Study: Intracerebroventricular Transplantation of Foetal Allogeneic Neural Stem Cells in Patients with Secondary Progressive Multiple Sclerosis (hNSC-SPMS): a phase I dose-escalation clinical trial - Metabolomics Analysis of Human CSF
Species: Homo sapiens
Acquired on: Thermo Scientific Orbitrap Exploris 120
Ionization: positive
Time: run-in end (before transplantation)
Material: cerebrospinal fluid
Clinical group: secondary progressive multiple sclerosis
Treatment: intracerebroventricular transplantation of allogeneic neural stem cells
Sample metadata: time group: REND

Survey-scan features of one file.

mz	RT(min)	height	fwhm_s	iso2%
291.951	0.92	9.6e4	2	-
341.305	0.92	9.6e4	65	-
240.987	0.92	8.7e4	2	-
333.982	0.92	8.7e4	1	-
154.518	0.92	8.5e4	1	-
261.009	0.92	8.1e4	1	-
125.071	0.92	7.8e4	1	-
174.034	0.92	7.3e4	2	-
237.221	0.92	7.1e4	59	-
256.030	0.92	7.0e4	1	-
369.352	0.92	6.3e4	58	-
202.029	0.92	5.4e4	3	-
98.035	0.92	5.2e4	1	-
334.966	0.92	5.0e4	2	-
107.040	0.92	4.2e4	2	-
272.008	0.92	3.9e4	2	-
102.509	0.92	3.4e4	6	-
225.043	0.92	3.4e4	19	-
156.066	0.92	3.4e4	44	-
223.064	0.93	5.6e5	67	-
236.998	0.93	5.6e5	2	-
84.045	0.93	4.6e5	2	-
127.039	0.93	4.3e5	59	-
445.120	0.93	4.2e5	68	-
113.035	0.93	3.8e5	1	-
74.060	0.93	3.7e5	2	-
297.082	0.93	2.9e5	60	-
359.316	0.93	2.9e5	59	-
343.212	0.93	2.6e5	68	-
87.081	0.93	2.1e5	49	-
261.145	0.93	1.9e5	1	-
519.139	0.93	1.9e5	66	-
245.077	0.93	1.7e5	1	-
405.238	0.93	1.5e5	67	-
275.124	0.93	1.5e5	1	-
391.111	0.93	1.2e5	1	-
256.263	0.93	1.2e5	68	-
201.956	0.93	1.2e5	2	-
133.050	0.93	9.8e4	5	-
341.269	0.93	9.7e4	54	-
115.039	0.93	9.6e4	56	-
99.014	0.93	9.5e4	2	-
330.163	0.93	9.3e4	68	-
299.062	0.93	7.7e4	56	-
99.044	0.93	7.1e4	14	-
76.039	0.93	6.4e4	2	-
174.128	0.93	6.1e4	65	-
451.007	0.93	5.8e4	2	-
365.194	0.93	5.1e4	17	-
131.904	0.93	5.1e4	12	-
109.515	0.93	5.0e4	10	-
88.023	0.93	4.9e4	4	-
265.253	0.93	4.6e4	54	-
293.209	0.93	4.3e4	14	-
130.905	0.93	4.1e4	56	-
83.086	0.93	4.0e4	3	-
172.097	0.93	3.5e4	21	-
261.058	0.93	4.2e5	4	-
141.959	0.93	4.0e5	56	-
136.076	0.93	2.8e5	2	-
144.066	0.93	2.2e5	38	-
255.232	0.93	1.9e5	66	-
96.045	0.93	1.7e5	2	-
137.988	0.93	1.6e5	12	-
103.039	0.93	1.5e5	52	-
199.084	0.93	1.4e5	1	-
123.044	0.93	7.6e4	2	-
119.049	0.93	6.8e4	1	-
120.066	0.93	6.2e4	2	-
391.091	0.93	5.4e4	57	-
281.922	0.93	5.2e4	2	-
206.012	0.93	4.4e4	4	-
87.092	0.93	4.4e4	6	-
143.070	0.93	4.0e4	13	-
162.967	0.93	4.0e4	11	-
466.127	0.93	3.4e4	47	-
263.237	0.93	3.4e4	50	-
119.086	0.94	4.4e5	59	-
132.066	0.94	3.9e5	2	-
162.076	0.94	3.1e5	2	-
184.058	0.94	2.4e5	1	-
171.113	0.94	1.9e5	2	-
159.969	0.94	1.7e5	56	-
108.518	0.94	1.1e5	52	-
203.053	0.94	1.1e5	4	-
140.068	0.94	9.3e4	3	-
186.981	0.94	7.6e4	58	-
86.060	0.94	7.0e4	3	-
169.097	0.94	6.2e4	4	-
90.008	0.94	5.7e4	1	-
173.081	0.94	5.3e4	8	-
87.044	0.94	5.1e4	13	-
195.088	0.94	4.2e4	19	-
133.515	0.94	4.0e4	1	-
247.998	0.94	4.0e4	8	-
203.103	0.94	3.7e4	2	-
154.047	0.94	5.2e5	2	-
114.055	0.94	3.6e5	2	-
181.053	0.94	4.1e5	2	-
280.571	0.94	3.5e5	6	-
279.570	0.94	2.8e5	5	-
281.573	0.94	2.6e5	5	-
280.071	0.94	2.3e5	6	-
279.070	0.94	1.8e5	6	-
560.135	0.94	1.5e5	6	84
559.135	0.94	1.4e5	5	-
558.133	0.94	1.4e5	5	-
229.032	0.94	9.6e4	6	-
557.134	0.94	8.3e4	5	-
278.569	0.94	3.4e4	5	-
205.064	0.95	1.1e5	2	-
213.037	0.95	7.2e4	3	-
162.993	0.95	4.0e4	6	-
291.070	0.95	3.7e4	3	-
333.291	0.95	3.3e4	57	-
126.972	0.95	1.4e5	8	-
148.060	0.95	9.5e4	5	-
174.149	0.95	4.9e4	3	-
305.098	0.96	5.3e5	5	-
327.080	0.96	2.9e5	5	-
190.988	0.96	1.8e5	8	-
186.009	0.96	4.5e4	6	-
269.088	0.96	4.1e4	6	-
142.966	0.96	1.1e5	7	-
191.055	0.96	8.6e4	5	-
170.982	0.97	9.9e4	8	-
91.006	0.97	1.6e5	58	-
90.008	0.97	7.8e4	4	-
110.522	0.98	4.9e4	4	-
267.268	0.98	3.7e4	56	-
155.003	0.98	7.5e4	5	-
173.980	0.98	7.5e4	8	-
225.060	0.99	5.7e4	63	-
269.211	0.99	1.4e5	68	-
173.977	0.99	5.5e4	5	-
87.100	0.99	4.3e4	5	-
214.004	1.00	8.1e4	8	-
134.106	1.00	4.0e4	6	-
372.100	1.01	2.6e5	65	-
110.522	1.01	6.3e4	3	-
149.019	1.01	4.0e4	5	-
120.081	1.01	2.3e5	5	-
314.277	1.01	1.3e5	67	-
485.812	1.01	5.8e4	53	-
374.097	1.01	4.1e4	16	-
133.105	1.02	6.1e5	7	-
594.158	1.02	7.4e4	67	-
463.131	1.02	4.7e5	61	-
361.222	1.02	2.3e5	68	-
448.291	1.03	1.2e5	14	-
182.081	1.03	5.0e4	1	-
90.055	1.03	8.4e4	6	-
100.513	1.04	4.2e4	7	-
447.117	1.04	9.4e4	66	-
173.081	1.04	4.5e4	39	-
197.985	1.04	4.4e4	4	-
214.988	1.04	4.3e4	5	-
745.155	1.04	3.6e4	58	-
464.130	1.05	1.5e5	60	-
90.008	1.05	7.6e4	3	-
303.253	1.05	6.7e4	59	-
375.115	1.05	5.2e4	3	-
281.051	1.05	3.5e4	46	-
153.066	1.05	2.6e5	6	-
221.982	1.06	1.0e5	5	-
217.155	1.06	3.7e4	5	-
182.081	1.06	3.3e4	7	-
99.014	1.07	1.6e5	3	-
203.972	1.07	9.8e4	7	-
110.522	1.07	4.8e4	2	-
537.150	1.07	4.2e4	65	-
244.998	1.07	1.7e5	9	-
173.078	1.07	6.0e4	6	-
257.113	1.07	6.0e4	6	-
262.013	1.07	4.5e4	4	-
112.520	1.07	3.7e4	5	-
261.004	1.07	4.0e4	5	-
168.063	1.08	1.1e5	5	-
271.092	1.08	5.1e4	5	-
218.139	1.08	1.3e5	4	-
203.008	1.08	1.2e5	6	-
234.170	1.08	8.8e4	4	-
160.097	1.08	5.5e4	9	-
129.066	1.09	7.6e4	11	-
71.029	1.09	5.4e4	22	-
90.009	1.09	9.9e4	4	-
434.141	1.09	4.7e4	5	-
181.026	1.10	9.3e4	6	-
338.342	1.11	3.4e4	64	-
146.081	1.12	9.4e4	7	-
480.157	1.12	4.0e4	37	-
99.014	1.12	1.7e5	2	-
209.964	1.12	1.2e5	7	-
176.032	1.12	5.1e4	5	-
91.028	1.12	5.0e4	10	-
101.012	1.12	4.5e4	19	-
191.953	1.12	3.7e4	6	-
204.985	1.13	1.4e5	6	-
91.505	1.13	1.3e5	59	-
83.536	1.13	8.6e4	42	-
